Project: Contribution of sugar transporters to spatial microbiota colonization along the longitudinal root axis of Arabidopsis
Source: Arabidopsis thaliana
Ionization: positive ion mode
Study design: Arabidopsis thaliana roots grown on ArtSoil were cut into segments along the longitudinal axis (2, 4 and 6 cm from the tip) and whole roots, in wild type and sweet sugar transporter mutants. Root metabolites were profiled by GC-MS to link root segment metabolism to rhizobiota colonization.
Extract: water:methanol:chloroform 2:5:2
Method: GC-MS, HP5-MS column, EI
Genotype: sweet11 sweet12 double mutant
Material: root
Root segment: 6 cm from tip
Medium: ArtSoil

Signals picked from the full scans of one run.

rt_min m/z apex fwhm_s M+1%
9.90 293.1 1.3e4 1 30
9.90 202.1 1.1e4 1 -
9.90 320.1 1.0e4 2 29
9.90 133.0 9.2e3 2 -
9.90 102.0 5.8e3 2 -
9.90 72.1 4.8e3 2 -
9.90 103.0 4.2e3 2 -
9.90 230.1 4.2e3 2 -
9.90 191.0 3.9e3 2 -
9.90 84.0 3.2e3 2 -
9.90 186.0 2.8e3 2 -
9.90 174.0 2.3e3 2 -
9.90 160.0 2.0e3 1 -
9.90 216.0 1.8e3 2 -
9.90 188.0 1.7e3 2 -
9.90 113.0 2.0e3 2 -
9.91 85.1 6.4e3 2 -
9.91 87.0 5.4e3 2 -
9.91 99.1 3.1e3 2 -
9.91 112.0 1.7e3 2 -
9.91 71.1 8.5e3 2 -
9.91 89.0 4.0e3 2 -
9.91 83.0 3.3e3 2 -
9.91 157.0 2.9e3 2 -
9.91 97.1 2.9e3 2 -
9.91 70.0 2.6e3 2 -
9.91 173.0 2.2e3 2 -
9.91 228.1 7.3e3 1 20
9.91 154.1 2.1e3 2 -
9.92 97.0 2.6e3 2 -
9.94 142.0 3.0e3 2 -
9.95 174.1 4.7e3 1 15
9.95 242.0 2.8e3 2 -
9.96 96.0 2.1e3 2 -
9.98 181.1 3.1e3 1 -
9.98 156.0 2.9e3 2 -
9.98 153.0 2.4e3 2 -
9.98 238.0 2.1e3 1 -
9.99 283.1 8.0e3 2 21
9.99 337.1 4.2e3 2 33
9.99 352.1 1.7e3 1 33
9.99 204.0 2.5e3 2 -
9.99 186.0 2.4e3 2 -
9.99 159.0 2.0e3 2 -
9.99 203.0 2.0e3 2 -
9.99 267.0 1.3e4 2 26
9.99 355.1 1.3e4 2 36
9.99 261.1 9.8e3 2 23
9.99 443.2 6.4e3 2 47
9.99 158.1 5.7e3 2 -
9.99 191.0 4.9e3 2 20
9.99 133.0 4.2e3 2 -
9.99 129.0 3.8e3 2 -
9.99 97.0 3.1e3 3 -
9.99 233.1 2.8e3 1 22
9.99 205.0 2.5e3 2 -
9.99 116.0 2.4e3 2 -
9.99 339.0 2.1e3 2 34
9.99 323.0 1.6e3 1 -
10.00 254.1 3.1e3 2 -
10.00 239.1 4.1e3 2 27
10.01 146.1 3.0e3 4 -
10.03 117.0 3.2e3 4 -
10.03 72.1 9.6e3 2 -
10.03 114.1 7.2e3 2 -
10.03 111.1 6.3e3 2 -
10.03 143.1 5.5e3 2 -
10.03 128.1 5.2e3 2 -
10.03 303.2 2.1e3 2 34
10.04 145.1 1.4e4 1 -
10.04 219.0 2.7e3 2 -
10.04 95.0 2.1e3 2 -
10.04 71.0 2.0e3 4 -
10.04 185.0 1.8e3 2 -
10.04 169.0 1.7e3 2 -
10.04 104.0 1.6e3 2 -
10.04 103.0 4.0e3 2 -
10.04 115.0 2.2e3 3 -
10.05 213.0 1.8e3 2 -
10.05 243.0 1.7e3 2 -
10.06 139.0 2.5e3 2 -
10.06 181.0 2.1e3 1 21
10.07 220.1 1.2e4 2 22
10.07 102.0 2.8e3 2 -
10.07 154.1 4.6e3 2 -
10.07 275.1 2.1e3 2 -
10.07 83.0 2.0e3 2 -
10.08 129.0 7.4e3 1 -
10.08 159.0 3.7e3 2 -
10.08 141.1 3.8e3 1 -
10.08 125.0 1.8e3 2 -
10.11 256.0 1.9e3 1 29
10.14 143.1 3.0e3 2 -
10.14 141.0 1.8e3 2 -
10.14 97.0 2.2e3 2 -
10.14 229.0 2.4e3 2 -
10.15 103.0 3.5e3 3 -
10.15 219.1 2.1e3 2 -
10.17 114.1 4.9e3 2 -
10.20 373.1 1.2e4 2 33
10.21 129.1 3.0e3 2 -
10.22 130.0 1.1e4 2 -
10.22 117.0 7.0e3 2 -
10.22 116.0 5.4e3 2 -
10.22 245.0 3.2e3 2 -
10.22 234.0 1.6e3 2 -
10.23 227.0 2.0e3 1 -
10.24 214.1 1.6e3 2 -
10.24 102.1 5.9e3 2 -
10.24 125.0 2.5e3 2 -
10.25 100.0 1.6e3 4 -
10.27 228.0 3.1e3 2 23
10.29 248.0 1.9e3 2 -
10.29 174.0 1.8e3 2 -
10.32 257.0 2.3e3 2 28
10.33 129.0 2.7e3 2 -
10.33 185.1 2.5e3 2 -
10.37 142.0 1.8e3 2 -
10.38 129.1 3.2e3 2 -
10.39 185.1 1.8e3 2 -
10.39 70.0 1.9e3 2 -
10.40 205.1 1.6e3 2 -
10.40 227.1 4.2e3 2 -
10.40 201.0 3.0e3 1 -
10.40 228.1 2.5e3 2 27
10.40 199.0 1.8e3 2 -
10.44 257.0 3.6e3 1 -
10.44 142.0 3.4e3 2 -
10.47 258.0 1.7e3 3 -
10.49 156.0 1.9e3 3 -
10.51 145.0 1.8e3 2 -
10.51 185.0 1.6e3 2 -
10.51 229.1 9.1e3 2 24
10.51 117.0 7.5e3 2 -
10.51 132.0 3.5e3 2 -
10.51 129.0 3.1e3 2 -
10.51 83.1 1.9e3 2 -
10.52 201.0 1.6e3 2 -
10.52 187.1 1.6e3 2 19
10.54 218.1 2.1e3 2 -
10.54 142.0 3.3e3 2 -
10.56 71.0 1.9e3 3 -
10.57 224.0 8.9e3 2 19
10.57 283.1 6.1e3 2 30
10.57 83.0 2.2e3 2 -
10.57 82.0 1.7e3 2 -
10.58 337.1 3.9e3 1 27
10.58 352.1 2.8e3 1 26
10.58 70.0 2.4e3 2 -
10.58 157.1 4.7e3 2 15
10.58 111.0 2.2e3 2 -
10.58 129.0 6.3e3 2 -
10.61 128.0 2.3e3 2 -
10.61 209.0 2.2e3 2 -
10.62 146.0 3.6e3 2 -
10.63 187.1 2.9e3 2 -
10.63 171.0 2.1e3 2 -
10.64 350.1 4.9e3 1 35
10.66 142.0 1.7e3 2 -
10.72 255.1 6.6e3 2 26
10.72 71.1 1.1e4 2 -
10.72 72.1 9.6e3 2 -
10.72 281.0 2.8e3 5 -
10.72 110.0 2.4e3 2 -
10.72 70.0 2.0e3 2 -
10.72 299.0 1.7e3 1 26
10.77 103.0 6.6e3 2 -
10.77 262.0 1.8e3 2 26
10.77 89.0 1.7e3 2 -
10.77 173.0 4.8e3 2 -
10.77 139.0 4.3e3 2 -
10.77 133.0 4.2e3 2 -
10.77 172.1 4.1e3 2 -
10.77 191.0 3.9e3 2 -
10.77 229.1 3.5e3 1 -
10.78 115.0 1.8e3 3 -
10.78 189.0 1.9e3 2 -
10.79 179.0 3.6e3 2 20
10.79 210.9 3.1e3 2 16
10.82 142.0 5.4e3 2 -
10.82 283.1 3.1e3 2 21
10.82 352.1 1.9e3 2 -
10.82 206.0 4.1e3 2 -
10.82 243.0 2.5e3 2 -
10.82 337.1 2.3e3 2 37
10.83 100.0 4.9e3 2 -
10.87 97.0 2.5e3 2 -
10.87 103.0 5.8e3 2 -
10.87 89.0 1.8e3 2 -
10.87 172.0 3.2e3 2 -
10.88 173.0 4.9e3 2 -
10.88 262.1 4.7e3 2 -
10.89 250.9 4.1e3 2 25
10.89 87.0 1.9e3 4 -
10.89 207.0 1.3e4 4 22
10.89 385.0 7.9e3 2 36
10.89 326.0 4.9e3 2 -
10.89 205.0 3.4e3 4 -
10.89 285.0 3.1e3 2 15
10.89 487.1 2.5e3 2 -
